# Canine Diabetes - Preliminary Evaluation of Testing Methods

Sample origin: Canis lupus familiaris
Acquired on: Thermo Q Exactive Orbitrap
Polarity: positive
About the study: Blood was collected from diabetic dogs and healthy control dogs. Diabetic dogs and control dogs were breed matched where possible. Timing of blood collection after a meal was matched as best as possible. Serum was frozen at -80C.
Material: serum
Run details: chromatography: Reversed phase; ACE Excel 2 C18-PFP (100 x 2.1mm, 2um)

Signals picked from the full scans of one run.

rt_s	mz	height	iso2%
4	168.9874	7.9e5	-
4	112.9666	7.5e5	-
4	152.9947	6.8e5	-
4	137.9873	6.5e5	-
4	163.9906	6.3e5	-
4	87.0041	5.9e5	-
4	271.9160	5.5e5	-
4	153.9928	5.5e5	-
4	326.9191	5.3e5	-
4	197.0004	5.1e5	-
4	234.9560	4.4e5	-
4	119.5225	4.3e5	-
4	96.5144	3.5e5	-
4	201.9905	3.5e5	-
4	147.9759	3.4e5	-
4	83.5170	3.3e5	-
4	259.8930	3.1e5	-
4	77.0010	3.1e5	-
4	100.9318	2.9e5	-
4	96.9606	2.8e5	-
4	223.9879	2.8e5	-
4	138.4949	2.6e5	-
4	108.0228	2.5e5	-
4	196.0164	2.4e5	-
4	78.5004	2.2e5	-
4	302.9173	2.2e5	-
4	106.0289	1.9e5	-
4	116.1068	1.9e5	-
4	72.9368	1.7e5	-
4	108.0153	9.9e4	-
4	171.0341	7.5e4	-
5	162.9979	9.2e5	-
5	130.5214	6.1e5	-
5	195.9931	5.3e5	-
5	116.5240	5.0e5	-
5	167.9981	3.1e5	-
5	87.0441	3.1e5	-
5	147.9701	3.1e5	-
5	111.5405	3.1e5	-
5	149.9878	3.0e5	-
5	131.9741	1.9e5	-
5	193.9295	1.4e5	-
5	152.4774	1.1e5	-
5	190.9929	7.9e4	-
5	119.0135	3.7e5	-
5	126.9719	2.7e5	-
5	169.9973	2.1e5	-
5	86.0964	4.5e5	-
5	104.1069	5.1e5	-
5	226.9744	8.4e4	-
5	171.0059	8.2e4	-
6	75.0554	1.8e5	-
6	156.9657	1.3e5	-
6	211.0022	1.2e5	-
6	93.0213	7.6e4	-
6	82.5371	4.9e5	-
6	84.0445	1.2e5	-
6	104.0705	7.8e4	-
6	80.0495	1.2e5	-
6	218.9838	9.6e4	-
7	172.9769	1.6e5	-
7	217.9979	7.7e4	-
7	185.0230	5.4e5	-
7	108.0444	1.3e5	-
7	161.0499	1.2e5	-
7	76.0394	1.2e5	-
7	255.9434	9.7e4	-
7	97.0396	8.8e4	-
8	97.0648	1.6e5	-
9	176.9716	3.5e5	-
9	186.9560	2.7e5	-
9	163.0455	1.4e5	-
9	83.0492	9.0e4	-
10	87.0441	7.2e5	8
10	94.0055	5.6e5	-
10	86.0601	1.6e5	-
10	113.0346	1.2e5	-
10	71.0492	7.9e4	-
10	98.0601	7.9e4	-
11	129.0909	8.7e5	-
11	85.0648	2.6e5	-
11	113.0960	2.5e5	-
11	99.0805	2.4e5	-
11	127.1116	2.2e5	-
11	96.0025	1.8e5	-
11	95.0855	9.8e4	-
11	111.0552	9.5e4	-
12	113.0596	5.5e5	7
12	143.1065	4.9e5	-
12	85.0284	2.2e5	-
12	128.0705	1.8e5	-
12	139.1116	1.4e5	-
12	171.1377	1.3e5	-
12	112.0393	1.3e5	-
12	81.0699	1.0e5	-
12	126.0550	8.0e4	-
12	88.0757	3.8e5	-
12	114.0549	3.1e5	-
12	111.0804	3.0e5	-
12	141.0909	2.5e5	-
12	107.0491	8.9e4	-
12	185.1534	7.5e4	-
13	200.9953	5.5e5	-
13	99.0441	3.0e5	-
13	157.1221	2.4e5	-
13	109.1012	1.6e5	-
13	111.0439	1.5e5	-
13	157.0858	1.3e5	-
14	127.0754	3.4e5	7
14	117.0546	2.2e5	-
14	131.0702	1.1e5	-
14	141.1272	8.2e4	-
15	153.1271	8.6e4	-
15	89.0598	8.2e4	-
16	125.0960	3.0e5	-
16	102.0549	2.6e5	-
16	129.0547	2.4e5	-
16	88.0393	2.4e5	-
16	143.0702	1.8e5	-
16	125.0597	1.7e5	-
16	139.0753	1.5e5	-
16	155.1064	1.3e5	-
16	118.0499	1.1e5	-
16	149.0360	9.2e4	-
17	100.0392	2.1e5	-
17	103.0390	1.4e5	-
17	123.0442	8.1e4	-
17	142.9615	1.1e5	-
17	145.9538	1.1e5	-
18	115.0390	1.8e5	-
18	130.0498	1.1e5	-
19	103.0501	1.7e5	-
19	161.9690	1.7e5	-
21	120.0767	1.8e5	-
21	157.9928	8.8e4	-
22	140.0298	8.1e4	-
22	177.9795	3.2e5	-
22	163.9645	9.9e4	-
22	101.0345	8.2e4	-
23	142.9616	1.2e5	-
23	104.0341	1.2e5	-
23	126.0272	7.9e4	-
24	127.0389	8.4e4	-
26	120.0556	8.0e4	-
29	139.9821	5.4e5	-
32	200.9720	9.6e4	-
32	116.9661	2.3e5	-
32	157.9737	2.2e5	-
32	149.9402	1.0e5	-
32	153.9556	9.7e4	-
33	118.9426	8.4e5	-
33	136.9531	6.9e5	-
33	164.9479	1.0e5	-
33	100.9316	8.8e4	-
34	139.9632	4.0e5	-
34	198.0004	1.7e5	-
34	134.0030	1.2e5	-
34	167.9768	8.7e4	-
34	97.9684	8.4e4	-
35	134.9867	9.4e5	-
35	106.9919	9.1e5	-
35	125.0025	8.3e5	-
35	152.9972	6.3e5	-
35	97.0077	5.5e5	-
35	176.0131	5.2e5	-
35	143.0394	5.0e5	-
35	138.0340	4.5e5	-
35	102.0130	4.3e5	-
35	161.0498	2.6e5	-
35	184.9689	2.3e5	-
35	135.9453	2.2e5	-
35	174.9845	2.1e5	-
35	89.0346	2.1e5	-
35	166.0288	2.0e5	-
35	116.0526	1.3e5	-
35	172.0180	1.2e5	-
35	207.9849	1.1e5	-
35	129.1384	9.9e4	-
35	124.0186	9.4e4	-
35	163.9400	7.5e4	-
36	146.0296	7.4e5	16
36	100.0327	6.9e5	-
36	149.9525	6.7e5	-
36	92.5223	6.5e5	-
36	97.0285	6.4e5	-
36	86.9927	5.8e5	15
36	108.5364	5.3e5	-
36	122.0191	4.9e5	-
36	132.9980	4.3e5	-
36	151.9494	3.8e5	-
36	101.5276	3.6e5	-
36	79.5195	3.5e5	-
36	97.9913	3.1e5	-
36	167.9631	2.9e5	-
36	169.0455	2.9e5	-
36	144.9919	2.7e5	-
36	156.0139	2.6e5	-
36	91.0243	2.6e5	-
36	203.0334	2.5e5	-
36	129.9794	2.5e5	-
36	190.9789	2.5e5	-
36	100.0291	2.4e5	-
36	88.5248	2.4e5	-
36	118.9839	2.4e5	-
36	97.5337	2.3e5	-
36	126.9980	2.2e5	-
36	81.0143	1.9e5	-
36	99.0033	1.9e5	-
36	83.5359	1.8e5	-
36	169.9600	1.8e5	-
36	91.5237	1.8e5	-
36	106.0040	1.8e5	-
36	190.0021	1.6e5	-
36	123.0137	1.6e5	-
36	93.0154	1.5e5	-
36	102.0205	1.4e5	-
36	104.5233	1.4e5	-
36	192.9760	1.4e5	-
36	83.0372	1.4e5	-
36	90.0197	1.4e5	-
36	187.9865	1.3e5	-
36	255.9439	1.3e5	-
36	106.5390	1.3e5	-
36	126.9366	1.3e5	-
36	88.5210	1.3e5	-
36	102.5182	1.2e5	-
36	195.9679	1.2e5	-
36	100.0244	1.2e5	-
36	94.0451	1.2e5	-
36	208.9545	1.1e5	-
36	116.0018	1.1e5	-
36	174.0246	1.0e5	-
36	114.9876	9.5e4	-
36	144.9471	9.3e4	-
36	194.9743	9.2e4	-
36	70.5143	8.8e4	-
36	119.0010	8.6e4	-
36	93.5129	7.9e4	-
36	231.9703	7.7e4	-
37	116.0706	3.4e5	-
37	232.9276	2.9e5	-
37	214.9169	2.3e5	-
37	89.1074	2.1e5	-
37	142.9889	1.5e5	-
37	91.5423	1.1e5	-
37	72.0808	1.0e5	-
37	170.9570	9.4e5	-
37	133.0970	8.6e5	-
37	196.9609	5.9e5	-
37	156.0420	3.1e5	-
38	124.0368	2.8e5	-
38	395.0385	1.4e5	-
38	179.1035	1.1e5	-
38	179.0671	8.9e4	-
38	193.1200	7.8e4	-
39	83.0215	9.0e5	-
39	327.0508	4.8e5	-
39	151.0727	2.9e5	-
39	137.0571	2.7e5	-
39	110.0211	2.3e5	-
39	96.0419	2.2e5	-
39	125.0319	2.1e5	-
39	139.0364	2.1e5	-
39	165.0885	2.0e5	-
39	121.0371	2.0e5	-
39	153.0521	2.0e5	-
39	167.0675	1.3e5	-
39	165.0521	1.3e5	-
39	181.0831	1.2e5	-
40	160.9678	6.0e5	-
40	258.8993	2.9e5	-
40	105.0423	2.7e5	-
40	108.9486	1.9e5	-
40	132.9872	1.6e5	-
40	123.0414	1.4e5	-
40	126.0160	1.1e5	-
40	111.0164	1.0e5	-
40	155.0788	7.3e5	-
40	177.0605	6.9e5	-
40	259.0637	6.5e5	-
40	203.2226	2.8e5	-
40	185.0683	1.6e5	-
41	122.9244	7.2e5	-
41	98.0002	7.6e4	-
42	135.0025	2.3e5	-
42	176.1153	8.3e5	-
43	244.0786	7.5e5	-
43	221.0632	5.5e5	-
43	203.3545	5.2e5	-
43	202.7470	4.7e5	-
43	134.0447	4.5e5	-
43	115.0753	4.1e5	-
43	131.0698	1.5e5	-
44	365.1047	9.5e5	-
44	168.0649	8.6e5	-
44	343.1224	7.9e5	-
44	87.0440	7.0e5	-
44	154.0475	6.9e5	-
44	171.0889	6.8e5	-
44	114.5622	6.8e5	-
44	81.0335	6.5e5	-
44	186.0753	4.7e5	-
44	183.0858	4.4e5	-
44	91.0388	4.3e5	-
44	131.0469	4.0e5	-
44	73.0283	3.8e5	-
44	343.1417	3.1e5	-
44	179.0545	2.7e5	-
44	294.0022	2.6e5	-
44	206.1010	1.9e5	-
44	157.1700	7.4e5	-
44	357.1062	6.9e5	-
44	380.1068	6.9e5	-
44	409.1120	4.8e5	-
44	263.0721	4.5e5	-
44	88.0393	4.3e5	-
44	298.0609	4.0e5	-
44	300.1285	2.9e5	-
44	337.1708	2.6e5	-
44	129.0657	2.5e5	-
44	71.0491	2.4e5	-
44	414.0435	1.0e5	-
45	229.0490	5.4e5	-
45	244.1280	4.8e5	-
45	266.1101	2.7e5	-
45	385.1447	2.2e5	-
45	83.0491	2.0e5	-
45	403.1548	1.7e5	-
45	263.0847	8.8e5	-
45	274.0893	8.3e5	-
45	234.0969	7.0e5	-
45	233.0622	2.6e5	-
45	212.1026	2.0e5	-
45	207.0972	2.0e5	-
45	451.0289	1.9e5	-
45	332.1443	1.7e5	-
45	385.0916	1.6e5	-
45	105.0546	1.6e5	-
45	121.5699	1.4e5	-
45	296.0653	4.5e5	-
45	240.1310	4.3e5	-
45	175.0819	2.8e5	-
45	95.0601	2.5e5	-
45	102.0661	2.1e5	-
45	124.0368	1.7e5	-
45	233.1491	1.5e5	-
45	330.9981	1.1e5	-
45	124.8972	9.7e4	-
46	178.1072	5.9e5	-
46	263.1107	4.3e5	-
46	445.0857	2.9e5	-
46	200.1012	2.4e5	-
46	206.0055	2.4e5	-
46	186.1236	1.5e5	-
46	261.0480	1.4e5	-
46	223.9654	1.1e5	-
46	181.0580	9.7e4	-
46	363.1298	6.5e5	-
46	331.0967	6.3e5	-
46	83.0215	5.1e5	-
46	373.1794	4.7e5	-
46	173.0551	2.9e5	-
46	268.0842	2.9e5	-
46	133.0967	2.3e5	-
46	80.9478	2.1e5	-
46	325.0546	2.0e5	-
46	236.0791	1.5e5	-
46	262.0151	1.4e5	-
46	435.0564	1.3e5	-
46	263.0074	1.2e5	-
46	157.0855	1.1e5	-
46	141.0655	9.8e4	-
46	127.1116	8.8e4	-
46	254.0797	8.6e4	-
46	151.0222	7.6e4	-
47	75.0440	9.5e5	-
47	315.1629	9.3e5	-
47	210.0166	6.8e5	-
47	220.0664	5.0e5	-
47	315.2015	4.9e5	-
47	341.1482	3.6e5	-
47	255.1066	3.2e5	-
47	88.0757	2.9e5	-
47	191.0660	2.2e5	-
47	171.1487	1.6e5	-
47	144.0087	1.1e5	-
47	143.0703	1.0e5	-
47	160.0732	9.6e4	-
47	180.0434	8.7e4	-
47	119.0337	9.1e5	-
47	113.0709	6.5e5	-
47	265.0223	6.3e5	-
47	201.9833	6.3e5	-
47	74.0233	5.1e5	-
47	177.0995	4.7e5	-
47	70.0650	3.7e5	-
47	351.1975	3.1e5	-
47	384.0625	3.1e5	-
47	357.0696	2.9e5	-
47	75.0263	2.7e5	-
